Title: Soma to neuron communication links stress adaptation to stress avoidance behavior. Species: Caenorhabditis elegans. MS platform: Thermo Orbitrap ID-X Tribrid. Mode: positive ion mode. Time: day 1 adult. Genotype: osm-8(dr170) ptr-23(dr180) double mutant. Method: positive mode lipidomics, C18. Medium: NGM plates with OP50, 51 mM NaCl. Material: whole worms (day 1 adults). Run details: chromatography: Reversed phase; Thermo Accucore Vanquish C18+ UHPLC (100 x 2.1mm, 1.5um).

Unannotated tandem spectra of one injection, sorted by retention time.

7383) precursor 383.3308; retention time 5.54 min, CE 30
59.0570=224
88.1122=243
239.7817=193
365.3191=366
383.3336=999

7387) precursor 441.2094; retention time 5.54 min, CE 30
55.7339=961
56.5133=986
64.9319=885
65.5087=976
72.3926=897
143.3680=999

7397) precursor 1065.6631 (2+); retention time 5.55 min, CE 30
166.1593=253
202.1078=141
202.3726=83
216.1236=311
285.1819=133
298.2021=321
499.3021=170
533.3327=102
568.3621=132
616.8252=75
674.9322=82
715.9578=129
758.7147=80
782.4789=112
858.5603=78
958.6022=166
1065.6652=999
1968.9952=86

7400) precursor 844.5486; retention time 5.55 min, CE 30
184.0731=999
661.4772=105
844.5468=22

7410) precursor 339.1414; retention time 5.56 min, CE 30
256.2630=999
339.1370=526

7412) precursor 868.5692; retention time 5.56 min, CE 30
108.0045=41
121.8606=50
184.0732=999
685.4829=161
809.4811=68

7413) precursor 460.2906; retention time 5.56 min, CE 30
59.0603=531
88.1122=940
102.1273=450
119.0855=999
277.7802=274

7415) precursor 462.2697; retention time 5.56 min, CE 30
59.0603=680
88.1121=869
97.0649=999
102.1282=915

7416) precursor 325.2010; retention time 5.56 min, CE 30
51.3623=775
52.0378=767
55.4930=716
57.3632=706
72.3174=770
123.0801=999
321.2934=780

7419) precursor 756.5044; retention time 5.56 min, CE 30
86.0968=45
109.1011=34
111.0449=47
119.0852=999
129.0553=56
133.0651=96
143.1485=34
168.8475=35
184.0735=581
243.7241=35
279.1217=34
363.0177=36
750.1538=37
752.9734=32

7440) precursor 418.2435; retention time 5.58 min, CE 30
59.0603=671
88.1125=999
237.7395=514
243.1506=570
256.1414=527

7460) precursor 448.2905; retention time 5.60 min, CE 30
57.0335=188
69.1870=177
77.3296=193
88.1116=999
88.4419=174
211.4715=195
264.2949=170

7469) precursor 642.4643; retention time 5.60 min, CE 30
88.1115=32
129.9948=30
184.0736=92
212.0139=26
446.2797=92
448.3517=32
484.3902=29
502.3421=298
542.3750=533
543.3782=44
568.3776=31
642.4650=999

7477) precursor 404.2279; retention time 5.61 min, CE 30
76.9886=317
88.1119=999
97.0649=527
99.0443=339

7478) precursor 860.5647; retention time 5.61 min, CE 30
146.9826=66
184.0732=999
185.0772=31
427.6566=24
631.4208=28
677.4780=81

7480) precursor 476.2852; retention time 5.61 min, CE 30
59.0603=823
88.1120=999
117.8379=645
127.0911=564

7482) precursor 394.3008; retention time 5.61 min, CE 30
74.0648=98
88.1117=119
151.0284=111
394.3011=999

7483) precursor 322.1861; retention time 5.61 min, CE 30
54.2160=769
67.5171=999

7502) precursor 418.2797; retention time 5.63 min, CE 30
59.0603=428
74.0962=307
80.1146=278
88.1121=999
102.1274=416
295.8752=319

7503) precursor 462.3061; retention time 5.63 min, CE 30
88.1118=887
97.0647=589
102.1278=999
171.1299=568
267.7368=522
360.8292=616
377.8185=581
401.4636=610

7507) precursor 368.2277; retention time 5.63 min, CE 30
64.0958=993
104.1276=999
165.9514=911
248.7950=984
277.9084=927

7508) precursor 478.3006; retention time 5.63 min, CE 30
52.9023=43
59.0602=67
88.1119=999
222.7434=40

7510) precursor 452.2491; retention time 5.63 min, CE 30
60.1589=891
410.8926=999

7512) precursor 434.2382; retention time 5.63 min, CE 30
59.0603=532
74.0965=701
88.1122=999
99.0967=337
142.9771=375
187.0987=337
310.9642=324
339.3842=406

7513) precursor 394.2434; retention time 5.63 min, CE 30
195.1220=890
196.9855=999
342.3264=822

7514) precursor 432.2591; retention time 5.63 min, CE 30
88.1117=999
108.0970=178
159.0655=302
178.0716=182
193.0325=188
250.0823=196
267.1176=176
275.1725=173
355.2874=357

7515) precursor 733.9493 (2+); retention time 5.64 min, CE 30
166.1591=251
184.0737=179
202.1078=130
216.1230=405
284.1866=103
298.2028=87
325.7233=81
367.2600=172
432.7848=108
467.3066=73
478.0458=50
485.2883=97
498.2860=64
499.3031=68
508.3500=64
533.3312=77
567.3658=67
573.9771=47
574.3743=96
608.9001=124
609.4039=90
662.6880=47
691.0695=45
715.9608=999
716.4641=841
716.9667=131
733.9570=66
768.4579=55
850.5530=100
917.0470=46
982.5961=65
990.8295=51
1010.7225=50
1133.7159=133
1265.7539=263
1266.7771=159

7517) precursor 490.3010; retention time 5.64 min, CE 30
59.0606=378
64.0359=340
88.1120=999
101.0600=336
102.1274=333
120.0567=560
123.0803=404
123.1169=430
216.1215=490
258.1136=368
305.8665=290

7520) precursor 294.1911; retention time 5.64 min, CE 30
55.5353=922
59.2910=910
80.3716=999
81.9002=977
83.0769=954
94.1189=943

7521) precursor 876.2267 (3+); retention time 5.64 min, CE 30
184.0731=882
184.1702=210
185.9171=105
190.9754=110
202.1075=290
216.1238=491
285.1814=145
285.8345=105
298.2023=153
385.2712=114
466.8405=112
617.9119=139
670.5404=110
737.8305=114
804.8408=129
817.4597=161
876.2326=999
1165.2412=174

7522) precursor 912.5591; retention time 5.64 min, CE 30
150.3559=44
163.8422=43
176.5025=48
184.0741=147
195.5262=49
328.2635=999

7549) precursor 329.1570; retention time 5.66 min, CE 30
77.5188=999
81.3070=814
89.3563=948
94.2405=845
96.5242=851
125.7300=890

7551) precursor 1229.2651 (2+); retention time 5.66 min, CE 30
190.2937=58
202.1078=136
216.1234=411
260.1488=122
284.1873=121
285.1802=136
298.2015=229
311.0500=53
324.2148=58
369.8915=60
384.2747=63
485.2863=84
499.2982=115
514.2282=53
581.3815=103
1021.1771=77
1034.6155=65
1122.2076=100
1229.2701=999
1877.1316=91
2160.3579=102

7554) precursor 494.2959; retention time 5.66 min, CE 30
79.1266=974
106.5917=967
113.2430=999
285.3625=918

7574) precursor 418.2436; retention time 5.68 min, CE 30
52.8667=604
53.5732=622
57.1846=653
59.0604=718
61.6634=591
88.1119=999

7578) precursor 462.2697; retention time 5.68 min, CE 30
63.7714=311
88.1120=999
115.0742=313

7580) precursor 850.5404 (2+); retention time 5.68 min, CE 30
166.1592=85
184.0730=941
185.0780=72
202.1073=257
266.2475=406
280.2827=38
284.1857=110
285.1834=129
467.3164=68
485.2893=112
500.7788=43
581.9117=52
608.8997=123
667.4872=96
708.9583=59
768.4631=71
791.4868=77
809.5092=285
810.0074=296
850.5423=999
1160.1996=45
1251.7483=54

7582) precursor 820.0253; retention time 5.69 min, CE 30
86.0962=45
123.1168=66
166.1589=47
184.0731=999
202.1076=56
216.1223=74
284.1845=26
285.1826=36
485.2822=25
800.5297=32
801.0348=32
801.5357=68
802.0355=20

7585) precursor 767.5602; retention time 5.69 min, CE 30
86.0968=52
126.0213=41
184.0731=999
215.1798=42
339.2686=84
464.2816=391
515.4509=46

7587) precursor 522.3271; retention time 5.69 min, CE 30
80.5491=672
88.1118=999
141.9122=611
143.6551=554
399.8740=722
